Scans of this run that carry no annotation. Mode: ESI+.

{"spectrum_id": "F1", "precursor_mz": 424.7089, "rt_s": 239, "mz_values": [368.1653, 110.0434, 368.6658, 86.0658, 129.0760, 120.0530, 424.7070, 70.0309, 369.1672, 235.1037, 377.1707, 84.0502, 156.0534, 136.0507, 253.1140, 401.7086, 207.0987, 377.6709, 382.1551, 345.1604, 211.1023, 116.0437], "intensity_values": [100, 44, 42, 39, 32, 31, 26, 24, 17, 16, 16, 13, 13, 12, 12, 10, 10, 10, 9, 9, 8, 8]}

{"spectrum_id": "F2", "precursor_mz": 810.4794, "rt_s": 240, "mz_values": [229.1387, 183.1294, 469.2391, 439.2863, 70.0316, 230.1419, 372.1835, 211.1261, 86.0657, 470.2437, 582.3302, 184.1327, 554.3284, 441.2443, 373.1870, 440.2880, 344.1845, 583.3280], "intensity_values": [100, 46, 27, 12, 12, 12, 11, 11, 9, 8, 7, 6, 5, 5, 3, 3, 2, 2]}

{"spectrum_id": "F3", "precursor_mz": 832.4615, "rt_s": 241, "mz_values": [832.4610, 719.3782, 720.3841, 229.1361, 211.1264, 263.1241, 129.0774, 215.1221, 136.0505, 721.3978, 70.0316, 576.3162, 197.1071, 526.2665, 183.1268, 120.0552, 470.2403, 353.2155, 511.2531, 212.0875, 169.1110, 143.0569], "intensity_values": [100, 11, 7, 6, 5, 5, 4, 3, 3, 3, 3, 3, 3, 3, 3, 2, 2, 2, 2, 2, 2, 2]}

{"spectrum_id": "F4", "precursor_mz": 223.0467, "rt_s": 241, "mz_values": [208.9944, 190.9821, 207.0142, 209.9934, 110.0443, 196.9582, 169.0120, 208.0134, 210.9906, 192.9803, 73.0139, 191.9833, 84.0494, 132.9892, 151.0023, 91.0253, 194.9762, 214.9683, 170.9939, 162.9458, 189.0002, 83.0315], "intensity_values": [100, 73, 46, 18, 18, 10, 10, 9, 8, 7, 7, 7, 7, 7, 6, 5, 4, 4, 4, 4, 4, 4]}

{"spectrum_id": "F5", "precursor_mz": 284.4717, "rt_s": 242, "mz_values": [110.0434, 211.1013, 156.0548, 235.1030, 70.0320, 112.0583, 228.1264, 231.1074, 120.0535, 84.0485, 207.1033, 169.0745, 253.1118, 162.0789, 83.0300, 175.0971, 166.0419, 217.0913, 212.1036, 185.0823, 157.0562, 111.0484], "intensity_values": [100, 44, 40, 26, 18, 16, 15, 15, 14, 14, 12, 11, 10, 10, 9, 8, 8, 8, 8, 8, 7, 7]}

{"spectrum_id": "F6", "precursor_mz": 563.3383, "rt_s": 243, "mz_values": [563.3379, 505.3317, 129.0768, 70.0321, 110.0433, 120.0536, 136.0516, 506.3376, 86.0657, 155.0583, 447.2849, 171.0546, 156.0587, 235.1017, 72.0463, 197.1094, 195.0697, 84.0133, 84.0499, 247.1030, 491.3152, 227.0851], "intensity_values": [100, 14, 7, 5, 4, 3, 3, 3, 2, 2, 2, 2, 2, 2, 2, 2, 2, 1, 1, 1, 1, 1]}

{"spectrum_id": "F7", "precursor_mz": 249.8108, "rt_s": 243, "mz_values": [110.0433, 231.1086, 70.0317, 176.0970, 84.0496, 130.9757, 112.0597, 195.0931, 221.1232, 120.0541, 129.0757, 156.0548, 111.0466, 148.9907, 162.0786, 175.0940, 209.1278, 140.0566, 136.0502, 124.0592, 115.0586, 113.0415], "intensity_values": [100, 31, 24, 19, 19, 17, 14, 13, 13, 13, 11, 10, 10, 10, 8, 7, 7, 7, 6, 6, 6, 6]}

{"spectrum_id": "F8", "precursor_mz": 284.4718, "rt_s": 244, "mz_values": [110.0437, 156.0534, 211.1015, 235.1035, 70.0321, 120.0543, 169.0769, 228.1300, 84.0495, 162.0794, 231.1051, 129.0766, 112.0570, 207.1058, 130.0410, 111.0476, 175.0990, 84.0127, 93.0165, 256.1133, 152.0465, 191.1086], "intensity_values": [100, 46, 42, 22, 12, 10, 9, 9, 9, 8, 8, 7, 7, 7, 7, 5, 5, 5, 5, 5, 4, 4]}

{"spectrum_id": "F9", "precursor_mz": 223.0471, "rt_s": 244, "mz_values": [110.0426, 208.9957, 190.9824, 207.0129, 195.0804, 210.1088, 209.9953, 98.9466, 208.0154, 111.0443, 191.9878, 93.0159, 103.0261, 83.0290, 98.0317, 135.0347, 70.0327, 150.0783, 93.0405], "intensity_values": [100, 86, 81, 68, 32, 28, 24, 22, 21, 20, 18, 15, 15, 14, 11, 11, 11, 11, 10]}

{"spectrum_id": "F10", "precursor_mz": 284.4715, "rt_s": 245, "mz_values": [110.0436, 156.0538, 211.1006, 235.1014, 84.0516, 129.0776, 120.0543, 228.1291, 169.0758, 111.0472, 112.0589, 70.0319, 253.1160, 86.0672, 138.0431, 231.1103, 175.0990, 162.0856, 207.1077, 152.0470, 116.9594, 93.0163], "intensity_values": [100, 42, 32, 26, 18, 15, 14, 12, 12, 11, 11, 10, 10, 8, 8, 8, 7, 7, 7, 7, 6, 6]}

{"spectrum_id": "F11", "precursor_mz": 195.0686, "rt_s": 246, "mz_values": [138.0415, 195.0679, 110.0436, 123.0163, 83.0286, 109.0112, 154.0508, 139.0447, 69.0111, 70.0314, 98.0307], "intensity_values": [100, 27, 27, 17, 8, 5, 4, 3, 3, 3, 3]}

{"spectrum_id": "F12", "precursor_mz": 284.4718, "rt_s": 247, "mz_values": [110.0438, 156.0546, 211.1003, 235.1020, 84.0494, 113.0340, 70.0316, 228.1294, 162.0824, 212.1044, 95.0315, 136.0567, 253.1143, 129.0762, 207.1061, 217.0912, 120.0543, 86.0642, 231.1068, 169.0764, 103.0250, 112.0609], "intensity_values": [100, 33, 28, 23, 17, 16, 15, 12, 11, 10, 9, 9, 8, 8, 7, 7, 7, 7, 6, 6, 5, 5]}

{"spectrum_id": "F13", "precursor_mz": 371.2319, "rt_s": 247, "mz_values": [371.2318, 329.1834, 355.2529, 110.0440, 330.1848, 120.0537, 157.0776, 98.9462, 227.1629, 84.0496, 356.2595, 145.0769, 199.1294, 70.0315, 213.1466, 254.1875, 239.1623, 86.0660, 119.0584, 129.0774, 159.0936, 245.1380], "intensity_values": [100, 15, 8, 7, 5, 3, 2, 2, 2, 2, 2, 2, 2, 1, 1, 1, 1, 1, 1, 1, 1, 1]}

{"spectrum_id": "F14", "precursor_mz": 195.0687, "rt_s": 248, "mz_values": [138.0417, 110.0436, 195.0687, 123.0167, 83.0285, 109.0119, 139.0432, 154.0508, 70.0320, 98.0305, 69.0118, 111.0272], "intensity_values": [100, 29, 26, 17, 9, 5, 4, 4, 4, 3, 2, 2]}

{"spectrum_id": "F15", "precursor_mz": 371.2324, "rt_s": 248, "mz_values": [371.2317, 329.1831, 355.2536, 110.0439, 330.1833, 70.0320, 129.0769, 145.0767, 254.1883, 120.0539, 213.1455, 84.0499, 157.0782, 227.1621, 98.9449, 273.1744, 239.1643, 199.1286, 159.0944, 136.0498, 331.1890, 105.0402], "intensity_values": [100, 16, 6, 3, 2, 2, 2, 2, 2, 1, 1, 1, 1, 1, 1, 1, 1, 1, 1, 1, 1, 1]}

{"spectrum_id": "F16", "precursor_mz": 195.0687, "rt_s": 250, "mz_values": [138.0417, 110.0436, 195.0682, 123.0162, 109.0115, 83.0290, 139.0440, 98.0312, 111.0277, 154.0511, 70.0317, 69.0107], "intensity_values": [100, 28, 25, 17, 6, 6, 4, 3, 3, 3, 2, 2]}

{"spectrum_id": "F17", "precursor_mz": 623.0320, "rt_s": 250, "mz_values": [540.0037, 623.0319, 477.9853, 558.0146, 393.9632, 475.9900, 455.9828, 331.9447, 413.9710, 415.9659, 541.0070, 351.9505, 289.9309, 457.9783, 353.9474, 290.9152, 287.9360, 373.9555, 333.9406, 269.9236, 311.9383, 391.9680], "intensity_values": [100, 85, 37, 32, 25, 23, 20, 14, 14, 14, 9, 9, 8, 6, 5, 5, 4, 4, 4, 4, 4, 4]}

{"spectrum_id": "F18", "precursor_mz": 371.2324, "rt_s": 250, "mz_values": [371.2321, 329.1828, 110.0442, 330.1859, 129.0779, 84.0508, 355.2500, 120.0538, 231.1073, 98.9454, 254.1860, 199.1292, 156.0564, 130.0388, 239.1602, 270.9661, 70.0319, 112.0595, 252.9564, 245.1345, 84.0132, 157.0832], "intensity_values": [100, 15, 6, 4, 3, 3, 2, 2, 2, 2, 2, 2, 1, 1, 1, 1, 1, 1, 1, 1, 1, 1]}

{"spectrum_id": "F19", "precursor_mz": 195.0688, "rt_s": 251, "mz_values": [138.0417, 110.0437, 195.0688, 123.0167, 83.0288, 139.0443, 70.0317, 109.0111, 154.0486, 98.0308], "intensity_values": [100, 27, 25, 14, 8, 4, 3, 3, 3, 2]}

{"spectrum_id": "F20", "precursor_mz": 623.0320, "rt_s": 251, "mz_values": [540.0034, 623.0316, 477.9853, 558.0153, 393.9637, 475.9897, 455.9820, 413.9704, 331.9440, 415.9662, 351.9512, 541.0064, 289.9304, 457.9786, 353.9481, 373.9566, 621.3785, 395.9595, 269.9236, 329.9482, 287.9364, 291.9265], "intensity_values": [100, 80, 33, 30, 23, 20, 18, 14, 13, 11, 8, 8, 7, 6, 5, 5, 5, 4, 4, 4, 4, 4]}

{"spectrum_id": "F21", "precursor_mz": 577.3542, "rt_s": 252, "mz_values": [577.3539, 505.3318, 506.3349, 507.3380, 110.0432, 195.0688, 447.2901, 129.0765, 136.0518, 86.0654], "intensity_values": [100, 59, 15, 4, 2, 2, 2, 2, 1, 1]}

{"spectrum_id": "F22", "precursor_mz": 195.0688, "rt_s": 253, "mz_values": [138.0417, 110.0435, 195.0684, 123.0166, 83.0290, 109.0111, 139.0442, 154.0492, 70.0319, 98.0304], "intensity_values": [100, 26, 25, 15, 8, 5, 5, 4, 4, 2]}

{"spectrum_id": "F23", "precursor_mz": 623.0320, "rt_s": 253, "mz_values": [540.0037, 623.0308, 477.9845, 558.0140, 621.3798, 393.9635, 475.9892, 455.9830, 413.9724, 331.9445, 415.9663, 351.9510, 541.0067, 289.9305, 457.9798, 290.9157, 353.9463, 395.9610, 329.9465, 269.9239, 333.9382, 478.9860], "intensity_values": [100, 80, 38, 32, 24, 24, 22, 20, 14, 13, 13, 9, 9, 7, 6, 5, 5, 5, 4, 4, 4, 4]}

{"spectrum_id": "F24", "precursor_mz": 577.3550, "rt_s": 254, "mz_values": [577.3528, 505.3322, 506.3345, 195.0675, 129.0758, 110.0441, 254.1925, 507.3381, 136.0506, 120.0540, 70.0314, 447.2860, 84.0499, 84.0117, 155.0595, 226.1376, 575.3325, 207.1024, 147.0886], "intensity_values": [100, 62, 18, 6, 4, 3, 3, 3, 3, 2, 2, 2, 2, 2, 1, 1, 1, 1, 1]}

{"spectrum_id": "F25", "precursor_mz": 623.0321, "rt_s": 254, "mz_values": [540.0034, 623.0304, 477.9852, 621.3817, 558.0148, 393.9633, 475.9893, 455.9824, 413.9713, 415.9663, 331.9440, 541.0058, 351.9509, 289.9311, 457.9791, 269.9231, 353.9464, 373.9570, 290.9141, 333.9398, 291.9262, 287.9353], "intensity_values": [100, 80, 39, 37, 32, 25, 24, 20, 15, 14, 13, 9, 9, 8, 6, 6, 5, 5, 5, 4, 4, 4]}

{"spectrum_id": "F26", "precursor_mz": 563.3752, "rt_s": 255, "mz_values": [563.3749, 561.3209, 110.0449, 129.0765, 195.0731, 235.0990, 171.0522, 136.0513, 120.0533, 116.0397, 503.3244, 197.0775, 254.2001, 155.0637, 115.0591, 157.1093, 184.0876, 209.0832, 143.0592, 166.0702, 186.1079, 504.3199], "intensity_values": [100, 15, 3, 2, 2, 1, 1, 1, 1, 1, 1, 1, 1, 1, 1, 1, 1, 1, 1, 1, 1, 1]}

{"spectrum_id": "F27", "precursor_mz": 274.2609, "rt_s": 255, "mz_values": [274.2600, 256.2475, 98.9459, 110.0443, 70.0320, 84.0485, 191.0679, 218.0959, 120.0545, 235.1546, 155.0610, 91.0256, 233.1169, 103.0259, 105.0415, 106.0599, 115.0267, 230.2283, 129.0419, 204.0754, 257.2610, 179.0651], "intensity_values": [100, 22, 14, 13, 12, 11, 11, 10, 9, 9, 9, 9, 9, 8, 8, 7, 7, 7, 6, 5, 5, 5]}

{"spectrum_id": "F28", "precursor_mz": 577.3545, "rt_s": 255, "mz_values": [577.3541, 505.3295, 575.3376, 503.3151, 254.1976, 506.3340, 120.0528, 129.0768, 195.0639, 155.0594, 110.0431, 504.3186, 86.0648, 84.0498, 136.0510, 70.0301, 112.0573, 156.0545, 171.0537, 183.1287, 226.1417, 226.1059], "intensity_values": [100, 89, 83, 65, 29, 20, 17, 17, 14, 13, 12, 12, 11, 9, 8, 8, 7, 7, 7, 7, 6, 6]}

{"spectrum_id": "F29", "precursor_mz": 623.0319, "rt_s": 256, "mz_values": [540.0040, 623.0317, 477.9854, 558.0146, 393.9650, 475.9897, 621.3809, 455.9824, 331.9440, 413.9703, 415.9658, 541.0078, 351.9518, 289.9313, 457.9783, 353.9465, 290.9153, 269.9230, 287.9349, 291.9257, 125.9665, 329.9485], "intensity_values": [100, 79, 37, 34, 25, 23, 22, 21, 14, 14, 14, 9, 8, 7, 6, 6, 5, 5, 5, 5, 5, 5]}

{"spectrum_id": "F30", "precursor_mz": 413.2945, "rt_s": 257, "mz_values": [254.1969, 142.0626, 241.1390, 110.0442, 255.2003, 144.0768, 120.0536, 129.0758, 256.2133, 143.0649, 86.0661, 70.0323, 413.2994, 136.0503, 84.0490, 112.0578, 175.0965, 211.1313, 333.1357, 183.1307, 197.0879, 139.0608], "intensity_values": [100, 80, 33, 30, 22, 21, 18, 16, 13, 10, 10, 10, 9, 7, 6, 5, 5, 5, 4, 4, 4, 4]}

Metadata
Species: Paenibacillus
Mass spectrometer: impact HD
Run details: time: 48 h; material: bacterial culture extract; medium: Nutrient Broth
Study: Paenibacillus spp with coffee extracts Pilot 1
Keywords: Paenibacillus, Coffee
Accession: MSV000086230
